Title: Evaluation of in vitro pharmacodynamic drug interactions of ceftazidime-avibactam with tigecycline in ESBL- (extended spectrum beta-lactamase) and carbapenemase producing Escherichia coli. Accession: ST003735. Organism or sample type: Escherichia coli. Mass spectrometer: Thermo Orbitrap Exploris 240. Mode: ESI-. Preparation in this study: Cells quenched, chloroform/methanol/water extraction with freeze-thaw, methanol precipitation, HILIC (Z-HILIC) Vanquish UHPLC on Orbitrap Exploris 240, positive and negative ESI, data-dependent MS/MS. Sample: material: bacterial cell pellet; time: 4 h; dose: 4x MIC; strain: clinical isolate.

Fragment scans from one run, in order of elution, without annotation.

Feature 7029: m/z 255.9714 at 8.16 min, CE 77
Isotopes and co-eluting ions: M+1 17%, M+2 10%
(59.0140 999)
(64.1747 371)
(245.9385 413)

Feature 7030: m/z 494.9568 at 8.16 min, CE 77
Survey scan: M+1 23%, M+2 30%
(57.2714 155)
(59.0140 565)
(201.0265 999)
(320.5729 174)

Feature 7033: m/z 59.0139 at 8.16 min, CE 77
(59.0139 999)

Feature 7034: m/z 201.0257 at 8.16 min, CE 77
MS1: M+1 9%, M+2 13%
(59.0139 999)
(157.0355 63)
(201.0263 51)

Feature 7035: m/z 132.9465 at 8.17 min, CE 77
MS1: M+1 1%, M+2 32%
(59.0139 999)
(84.0009 208)

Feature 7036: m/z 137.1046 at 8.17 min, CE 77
(54.9538 49)
(69.0028 45)
(94.9827 49)
(102.0889 55)
(137.1047 999)

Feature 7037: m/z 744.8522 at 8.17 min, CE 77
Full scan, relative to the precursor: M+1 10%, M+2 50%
(83.1415 118)
(85.0725 118)
(156.9911 999)

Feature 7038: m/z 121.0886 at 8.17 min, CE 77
(43.4871 70)
(72.5778 71)
(72.8557 71)
(79.4391 72)
(83.3970 69)
(101.3124 79)
(121.0887 999)

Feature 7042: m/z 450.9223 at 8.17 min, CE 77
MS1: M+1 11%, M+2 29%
(59.0139 999)
(156.9911 314)

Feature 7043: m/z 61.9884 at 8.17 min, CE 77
(45.9936 65)
(61.9885 999)

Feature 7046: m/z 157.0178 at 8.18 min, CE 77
(59.0139 999)

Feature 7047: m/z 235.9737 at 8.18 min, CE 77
(53.8020 75)
(59.0139 999)
(112.5805 76)
(135.8937 93)
(177.5084 92)

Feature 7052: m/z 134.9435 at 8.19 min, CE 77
(59.0140 999)
(92.0259 911)

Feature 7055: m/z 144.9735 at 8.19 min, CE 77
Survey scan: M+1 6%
(40.4264 322)
(44.9984 999)
(46.6016 375)
(59.0138 467)
(109.8321 311)

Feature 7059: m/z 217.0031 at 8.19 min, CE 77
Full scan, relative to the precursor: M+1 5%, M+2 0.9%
(59.0139 999)
(174.9927 283)
(217.0024 100)

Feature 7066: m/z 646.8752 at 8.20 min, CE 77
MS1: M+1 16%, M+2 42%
(85.3900 171)
(87.5848 182)
(120.4571 151)
(156.9911 999)
(502.9237 164)

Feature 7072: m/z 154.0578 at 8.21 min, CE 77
(45.6203 113)
(47.9995 999)
(56.2888 131)
(77.2829 123)
(112.0420 127)
(137.5356 131)

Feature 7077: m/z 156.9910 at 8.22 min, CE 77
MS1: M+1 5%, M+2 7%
(59.0139 999)

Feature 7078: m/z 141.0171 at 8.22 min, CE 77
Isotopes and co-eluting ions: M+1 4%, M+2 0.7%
(59.0139 999)

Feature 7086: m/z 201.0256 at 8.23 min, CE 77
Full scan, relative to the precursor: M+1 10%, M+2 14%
(59.0139 999)
(157.0359 56)
(201.0257 79)

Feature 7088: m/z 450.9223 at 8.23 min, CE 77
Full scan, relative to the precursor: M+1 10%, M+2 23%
(59.0139 999)
(63.0890 122)
(145.1337 131)
(156.9906 596)

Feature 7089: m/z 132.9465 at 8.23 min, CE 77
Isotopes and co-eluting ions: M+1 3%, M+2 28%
(59.0141 999)
(110.0550 638)
(124.1395 802)

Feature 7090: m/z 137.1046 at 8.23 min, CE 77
(51.0581 47)
(93.0462 63)
(94.9809 91)
(137.1048 999)

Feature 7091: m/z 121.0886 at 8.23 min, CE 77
(50.2114 58)
(66.7420 65)
(88.0135 61)
(121.0887 999)

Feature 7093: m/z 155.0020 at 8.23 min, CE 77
(66.9198 978)
(114.0496 999)
(116.1399 948)
(128.6414 928)
(133.5979 916)

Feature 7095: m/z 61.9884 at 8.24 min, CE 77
(45.9935 73)
(61.9885 999)

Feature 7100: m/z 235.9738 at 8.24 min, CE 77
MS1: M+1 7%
(59.0139 999)
(61.7158 95)
(62.2577 88)
(71.4912 95)
(86.0732 87)
(87.5410 88)

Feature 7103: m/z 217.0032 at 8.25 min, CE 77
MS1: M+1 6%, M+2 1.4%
(59.0139 999)
(174.9929 352)
(217.0031 107)

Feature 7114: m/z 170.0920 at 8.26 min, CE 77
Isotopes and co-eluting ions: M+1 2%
(72.0094 331)
(153.0660 999)
(170.0928 437)

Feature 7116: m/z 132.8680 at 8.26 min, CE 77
(59.0139 138)
(107.8910 71)
(132.8682 999)

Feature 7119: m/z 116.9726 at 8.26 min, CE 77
(73.0296 999)
(107.2692 114)

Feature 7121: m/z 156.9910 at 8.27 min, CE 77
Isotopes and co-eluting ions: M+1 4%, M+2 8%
(59.0139 999)

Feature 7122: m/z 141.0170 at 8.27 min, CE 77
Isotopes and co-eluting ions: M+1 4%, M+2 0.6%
(59.0139 999)

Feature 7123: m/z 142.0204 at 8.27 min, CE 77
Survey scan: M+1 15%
(59.0139 999)
(60.0173 891)
(64.1720 157)
(66.3485 113)
(75.1970 133)
(99.7602 125)
(110.7311 150)
(121.2940 130)
(124.4072 140)
(132.3012 141)

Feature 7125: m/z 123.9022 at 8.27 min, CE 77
(62.4131 79)
(79.3790 77)
(83.7524 73)
(94.5753 72)
(108.2318 77)
(123.9023 999)

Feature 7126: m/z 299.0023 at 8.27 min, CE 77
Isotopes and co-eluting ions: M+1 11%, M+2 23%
(59.0141 999)
(128.0966 330)
(170.6680 309)
(251.1853 344)

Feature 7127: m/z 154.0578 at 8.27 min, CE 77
(47.9995 999)
(51.6714 147)
(61.8305 144)
(72.8846 176)
(101.7751 148)
(122.1474 140)

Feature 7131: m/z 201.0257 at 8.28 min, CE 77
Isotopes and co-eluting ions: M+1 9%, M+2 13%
(59.0139 999)
(157.0362 62)
(201.0260 65)

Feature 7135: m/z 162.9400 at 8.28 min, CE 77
(44.2558 123)
(48.0052 139)
(57.7758 150)
(61.9884 999)
(121.7301 136)

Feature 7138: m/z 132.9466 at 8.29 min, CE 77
(59.0139 999)
(93.2892 767)

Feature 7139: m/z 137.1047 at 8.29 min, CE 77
(88.8685 60)
(94.9806 53)
(137.1049 999)

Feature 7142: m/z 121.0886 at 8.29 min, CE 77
(48.6329 66)
(49.8182 76)
(56.6138 65)
(85.5704 66)
(88.0033 76)
(121.0888 999)

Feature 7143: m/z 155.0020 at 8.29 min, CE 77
(57.6165 818)
(70.4325 910)
(72.9651 999)
(91.4711 963)
(120.0063 848)

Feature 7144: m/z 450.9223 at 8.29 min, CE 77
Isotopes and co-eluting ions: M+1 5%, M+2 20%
(59.0141 999)
(92.3903 429)
(164.3026 446)
(198.6432 611)

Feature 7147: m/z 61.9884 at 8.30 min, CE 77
(45.9935 66)
(61.9885 999)

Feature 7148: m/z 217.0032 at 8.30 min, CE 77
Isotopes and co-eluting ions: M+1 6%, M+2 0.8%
(59.0139 999)
(174.9927 271)
(217.0038 63)

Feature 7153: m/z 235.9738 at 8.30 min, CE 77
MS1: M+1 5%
(51.1660 75)
(59.0139 999)
(79.3109 88)
(167.7618 91)
(204.0394 82)

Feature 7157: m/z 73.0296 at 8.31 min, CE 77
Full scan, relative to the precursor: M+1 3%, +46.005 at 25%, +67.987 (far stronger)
(70.5488 78)
(73.0296 999)

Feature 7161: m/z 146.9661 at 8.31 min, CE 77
(45.9938 51)
(57.1350 46)
(61.9885 999)
(79.4401 40)
(126.3777 39)

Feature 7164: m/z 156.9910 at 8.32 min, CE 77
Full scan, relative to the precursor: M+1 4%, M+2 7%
(59.0139 999)

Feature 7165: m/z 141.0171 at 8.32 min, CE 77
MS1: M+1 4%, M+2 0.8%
(59.0140 999)
